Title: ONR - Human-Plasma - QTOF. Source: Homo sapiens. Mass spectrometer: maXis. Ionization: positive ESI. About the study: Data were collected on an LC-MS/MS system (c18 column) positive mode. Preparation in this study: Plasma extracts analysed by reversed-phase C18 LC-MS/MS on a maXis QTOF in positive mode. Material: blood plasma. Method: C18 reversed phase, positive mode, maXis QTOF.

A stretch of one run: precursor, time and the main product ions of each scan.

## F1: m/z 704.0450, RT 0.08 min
BEGIN PEAKS
#1 80.946 | 5
#2 602.022 | 17
#3 644.009 | 100
#4 645.012 | 19
END PEAKS

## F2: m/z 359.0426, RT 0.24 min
BEGIN PEAKS
#1 132.003 | 22
#2 146.018 | 12
#3 199.990 | 31
#4 204.024 | 24
#5 255.033 | 22
#6 257.048 | 16
#7 269.048 | 100
#8 270.053 | 10
#9 301.037 | 33
#10 359.042 | 64
END PEAKS

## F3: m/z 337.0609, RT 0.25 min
BEGIN PEAKS
#1 132.003 | 39
#2 138.051 | 11
#3 146.019 | 30
#4 175.044 | 19
#5 178.008 | 19
#6 203.076 | 23
#7 204.024 | 64
#8 233.050 | 21
#9 279.056 | 62
#10 337.061 | 100
END PEAKS

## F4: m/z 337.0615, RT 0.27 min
BEGIN PEAKS
#1 132.003 | 55
#2 146.019 | 36
#3 175.045 | 23
#4 178.009 | 28
#5 203.076 | 40
#6 204.024 | 73
#7 233.051 | 23
#8 261.046 | 15
#9 279.057 | 76
#10 337.061 | 100
END PEAKS

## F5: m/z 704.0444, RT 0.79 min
BEGIN PEAKS
#1 90.977 | 6
#2 602.018 | 9
#3 644.012 | 100
#4 645.012 | 14
#5 646.018 | 5
END PEAKS

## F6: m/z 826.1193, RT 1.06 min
BEGIN PEAKS
#1 188.070 | 30
#2 205.098 | 13
#3 622.028 | 100
#4 623.034 | 15
END PEAKS

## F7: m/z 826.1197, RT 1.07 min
BEGIN PEAKS
#1 188.070 | 40
#2 205.098 | 14
#3 622.029 | 100
#4 623.031 | 15
END PEAKS

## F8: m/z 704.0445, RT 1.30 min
BEGIN PEAKS
#1 602.042 | 6
#2 644.009 | 100
#3 645.013 | 17
#4 646.018 | 4
END PEAKS

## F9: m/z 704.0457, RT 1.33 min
BEGIN PEAKS
#1 135.002 | 5
#2 602.018 | 8
#3 644.012 | 100
#4 645.013 | 22
#5 685.970 | 7
END PEAKS

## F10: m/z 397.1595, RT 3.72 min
BEGIN PEAKS
#1 113.020 | 1
#2 185.080 | 1
#3 361.187 | 5
#4 362.187 | 1
#5 395.214 | 1
#6 397.160 | 100
END PEAKS

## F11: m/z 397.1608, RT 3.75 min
BEGIN PEAKS
#1 183.100 | 1
#2 331.174 | 2
#3 361.183 | 10
#4 362.184 | 1
#5 397.160 | 100
END PEAKS

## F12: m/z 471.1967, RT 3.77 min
BEGIN PEAKS
#1 113.022 | 1
#2 156.077 | 1
#3 183.098 | 1
#4 353.095 | 1
#5 361.188 | 1
#6 435.220 | 8
#7 436.221 | 1
#8 471.197 | 100
END PEAKS

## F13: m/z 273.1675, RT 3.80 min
BEGIN PEAKS
#1 84.958 | 7
#2 158.925 | 5
#3 271.151 | 25
#4 273.168 | 100
END PEAKS

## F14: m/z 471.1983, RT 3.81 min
BEGIN PEAKS
#1 156.077 | 7
#2 311.078 | 5
#3 318.061 | 6
#4 353.091 | 5
#5 435.219 | 9
#6 471.197 | 100
END PEAKS

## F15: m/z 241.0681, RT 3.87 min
BEGIN PEAKS
#1 105.069 | 13
#2 133.066 | 14
#3 147.079 | 17
#4 151.036 | 13
#5 165.055 | 53
#6 178.060 | 12
#7 179.070 | 54
#8 180.074 | 15
#9 193.086 | 100
#10 194.097 | 11
END PEAKS

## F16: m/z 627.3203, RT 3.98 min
BEGIN PEAKS
#1 481.011 | 5
#2 542.010 | 15
#3 622.028 | 4
#4 623.027 | 9
#5 624.036 | 100
#6 625.037 | 29
#7 627.318 | 35
END PEAKS

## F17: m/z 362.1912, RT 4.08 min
BEGIN PEAKS
#1 362.191 | 100
END PEAKS

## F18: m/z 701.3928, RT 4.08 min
BEGIN PEAKS
#1 644.013 | 14
#2 698.364 | 1
#3 701.393 | 100
END PEAKS

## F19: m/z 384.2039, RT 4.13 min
BEGIN PEAKS
#1 233.071 | 7
#2 313.205 | 7
#3 331.213 | 9
#4 384.204 | 100
END PEAKS

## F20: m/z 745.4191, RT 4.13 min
BEGIN PEAKS
#1 582.755 | 1
#2 743.330 | 1
#3 745.419 | 100
END PEAKS

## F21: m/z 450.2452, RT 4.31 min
BEGIN PEAKS
#1 89.059 | 2
#2 304.196 | 2
#3 447.736 | 5
#4 448.233 | 3
#5 450.243 | 100
END PEAKS

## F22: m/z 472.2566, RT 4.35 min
BEGIN PEAKS
#1 290.209 | 2
#2 469.245 | 8
#3 469.750 | 3
#4 470.248 | 2
#5 472.257 | 100
END PEAKS

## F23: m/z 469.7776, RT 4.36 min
BEGIN PEAKS
#1 140.065 | 99
#2 468.260 | 100
END PEAKS

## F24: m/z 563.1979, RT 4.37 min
BEGIN PEAKS
#1 345.188 | 4
#2 491.248 | 3
#3 527.219 | 10
#4 528.238 | 2
#5 529.232 | 2
#6 563.199 | 100
END PEAKS

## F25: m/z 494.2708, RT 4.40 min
BEGIN PEAKS
#1 133.086 | 2
#2 149.017 | 2
#3 315.151 | 2
#4 332.219 | 2
#5 455.184 | 2
#6 491.160 | 22
#7 491.265 | 3
#8 492.167 | 5
#9 492.294 | 4
#10 494.270 | 100
END PEAKS

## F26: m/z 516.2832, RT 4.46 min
BEGIN PEAKS
#1 515.271 | 6
#2 516.284 | 100
#3 516.780 | 47
END PEAKS

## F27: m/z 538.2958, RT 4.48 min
BEGIN PEAKS
#1 277.101 | 1
#2 535.283 | 2
#3 535.786 | 3
#4 536.290 | 2
#5 536.784 | 1
#6 538.295 | 100
END PEAKS

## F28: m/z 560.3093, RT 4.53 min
BEGIN PEAKS
#1 135.002 | 2
#2 199.021 | 5
#3 347.221 | 2
#4 387.211 | 11
#5 405.227 | 3
#6 557.312 | 4
#7 560.309 | 100
END PEAKS

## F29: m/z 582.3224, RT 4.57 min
BEGIN PEAKS
#1 163.112 | 4
#2 580.323 | 4
#3 582.322 | 100
END PEAKS

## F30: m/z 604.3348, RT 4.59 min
BEGIN PEAKS
#1 89.059 | 2
#2 133.085 | 3
#3 135.004 | 2
#4 144.075 | 2
#5 166.089 | 3
#6 601.319 | 3
#7 602.340 | 3
#8 604.335 | 100
END PEAKS

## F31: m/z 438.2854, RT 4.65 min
BEGIN PEAKS
#1 274.217 | 62
#2 292.230 | 14
#3 353.633 | 5
#4 438.287 | 100
END PEAKS

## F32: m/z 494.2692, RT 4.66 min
BEGIN PEAKS
#1 110.071 | 6
#2 129.056 | 7
#3 328.225 | 8
#4 346.240 | 12
#5 364.250 | 6
#6 492.293 | 100
END PEAKS

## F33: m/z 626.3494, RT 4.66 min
BEGIN PEAKS
#1 541.009 | 12
#2 622.027 | 4
#3 623.031 | 100
#4 624.033 | 26
END PEAKS

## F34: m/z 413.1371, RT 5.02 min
BEGIN PEAKS
#1 142.938 | 100
#2 144.934 | 6
#3 161.133 | 5
#4 197.131 | 9
#5 213.164 | 5
#6 253.195 | 13
END PEAKS

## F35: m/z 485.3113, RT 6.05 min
BEGIN PEAKS
#1 82.944 | 5
#2 220.929 | 5
#3 482.281 | 5
#4 483.299 | 19
#5 485.309 | 100
END PEAKS

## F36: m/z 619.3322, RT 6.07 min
BEGIN PEAKS
#1 331.953 | 10
#2 351.959 | 10
#3 393.971 | 22
#4 413.977 | 11
#5 415.973 | 13
#6 455.988 | 19
#7 475.993 | 24
#8 477.989 | 35
#9 540.006 | 100
#10 558.016 | 30
END PEAKS

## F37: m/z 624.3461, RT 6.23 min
BEGIN PEAKS
#1 255.210 | 10
#2 477.990 | 5
#3 540.006 | 13
#4 558.016 | 5
#5 622.028 | 100
END PEAKS

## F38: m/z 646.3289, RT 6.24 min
BEGIN PEAKS
#1 451.281 | 22
#2 452.275 | 6
#3 469.293 | 100
#4 470.294 | 22
#5 471.298 | 6
#6 511.308 | 7
#7 644.013 | 17
#8 646.326 | 11
END PEAKS

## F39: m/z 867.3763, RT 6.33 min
BEGIN PEAKS
#1 437.194 | 6
#2 453.167 | 100
#3 454.170 | 30
#4 455.166 | 15
END PEAKS

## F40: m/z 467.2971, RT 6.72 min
BEGIN PEAKS
#1 298.819 | 4
#2 465.287 | 12
#3 467.296 | 100
END PEAKS

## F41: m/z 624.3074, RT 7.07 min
BEGIN PEAKS
#1 477.990 | 5
#2 540.006 | 12
#3 558.018 | 4
#4 622.029 | 100
END PEAKS

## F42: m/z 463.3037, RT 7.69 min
BEGIN PEAKS
#1 165.090 | 14
#2 337.164 | 4
#3 343.218 | 9
#4 345.239 | 14
#5 377.203 | 5
#6 461.311 | 5
#7 463.303 | 100
END PEAKS

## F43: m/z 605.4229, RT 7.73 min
BEGIN PEAKS
#1 605.424 | 100
END PEAKS

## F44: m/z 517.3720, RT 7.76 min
BEGIN PEAKS
#1 343.223 | 12
#2 345.235 | 3
#3 447.277 | 3
#4 517.371 | 100
END PEAKS

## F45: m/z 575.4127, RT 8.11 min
BEGIN PEAKS
#1 343.217 | 2
#2 397.178 | 1
#3 515.259 | 2
#4 575.413 | 100
END PEAKS

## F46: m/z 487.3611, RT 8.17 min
BEGIN PEAKS
#1 263.047 | 12
#2 311.292 | 4
#3 319.109 | 17
#4 320.117 | 4
#5 375.173 | 40
#6 376.179 | 9
#7 431.233 | 6
#8 485.328 | 3
#9 487.360 | 100
END PEAKS

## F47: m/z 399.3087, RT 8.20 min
BEGIN PEAKS
#1 81.070 | 4
#2 283.256 | 3
#3 311.293 | 7
#4 343.220 | 15
#5 355.215 | 5
#6 399.307 | 100
END PEAKS

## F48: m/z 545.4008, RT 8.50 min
BEGIN PEAKS
#1 80.948 | 3
#2 545.402 | 100
END PEAKS

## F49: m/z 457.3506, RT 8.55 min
BEGIN PEAKS
#1 261.130 | 3
#2 343.223 | 21
#3 344.222 | 4
#4 345.237 | 3
#5 457.350 | 100
END PEAKS

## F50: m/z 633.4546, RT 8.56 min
BEGIN PEAKS
#1 343.223 | 36
#2 344.227 | 5
#3 345.239 | 24
#4 346.234 | 7
#5 355.218 | 13
#6 630.387 | 5
#7 633.455 | 100
END PEAKS

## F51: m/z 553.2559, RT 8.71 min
BEGIN PEAKS
#1 419.181 | 4
#2 550.628 | 100
#3 551.632 | 48
#4 553.255 | 59
END PEAKS

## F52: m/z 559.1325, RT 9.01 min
BEGIN PEAKS
#1 301.215 | 4
#2 559.130 | 100
END PEAKS

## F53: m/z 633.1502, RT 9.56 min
BEGIN PEAKS
#1 223.064 | 4
#2 225.058 | 2
#3 281.048 | 3
#4 287.005 | 3
#5 301.053 | 2
#6 355.066 | 4
#7 357.070 | 7
#8 373.096 | 2
#9 631.456 | 3
#10 633.150 | 100
END PEAKS

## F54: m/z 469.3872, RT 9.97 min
BEGIN PEAKS
#1 162.906 | 7
#2 184.888 | 6
#3 185.888 | 7
#4 284.812 | 8
#5 466.545 | 7
#6 469.386 | 100
END PEAKS

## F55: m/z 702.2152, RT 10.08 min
BEGIN PEAKS
#1 223.063 | 51
#2 225.043 | 20
#3 281.049 | 33
#4 285.010 | 22
#5 299.061 | 43
#6 355.070 | 100
#7 356.069 | 37
#8 359.026 | 32
#9 371.098 | 34
#10 429.087 | 21
END PEAKS

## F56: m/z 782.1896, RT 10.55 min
BEGIN PEAKS
#1 184.890 | 3
#2 190.900 | 3
#3 223.067 | 2
#4 284.816 | 3
#5 299.069 | 2
#6 356.072 | 2
#7 357.072 | 7
#8 361.031 | 2
#9 782.186 | 100
END PEAKS

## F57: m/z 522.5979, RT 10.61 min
BEGIN PEAKS
#1 123.117 | 5
#2 190.901 | 10
#3 284.817 | 4
#4 293.129 | 4
#5 519.346 | 4
#6 522.600 | 100
END PEAKS

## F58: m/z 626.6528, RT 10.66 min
BEGIN PEAKS
#1 190.901 | 6
#2 289.936 | 5
#3 476.995 | 6
#4 541.007 | 18
#5 542.006 | 8
#6 559.019 | 4
#7 622.028 | 8
#8 623.032 | 100
#9 624.032 | 75
#10 625.036 | 9
END PEAKS

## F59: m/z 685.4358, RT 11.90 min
BEGIN PEAKS
#1 685.436 | 100
END PEAKS

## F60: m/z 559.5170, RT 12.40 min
BEGIN PEAKS
#1 107.968 | 5
#2 158.963 | 7
#3 179.065 | 5
#4 197.076 | 6
#5 209.076 | 7
#6 217.104 | 5
#7 219.018 | 5
#8 239.089 | 5
#9 501.391 | 5
#10 559.516 | 100
END PEAKS
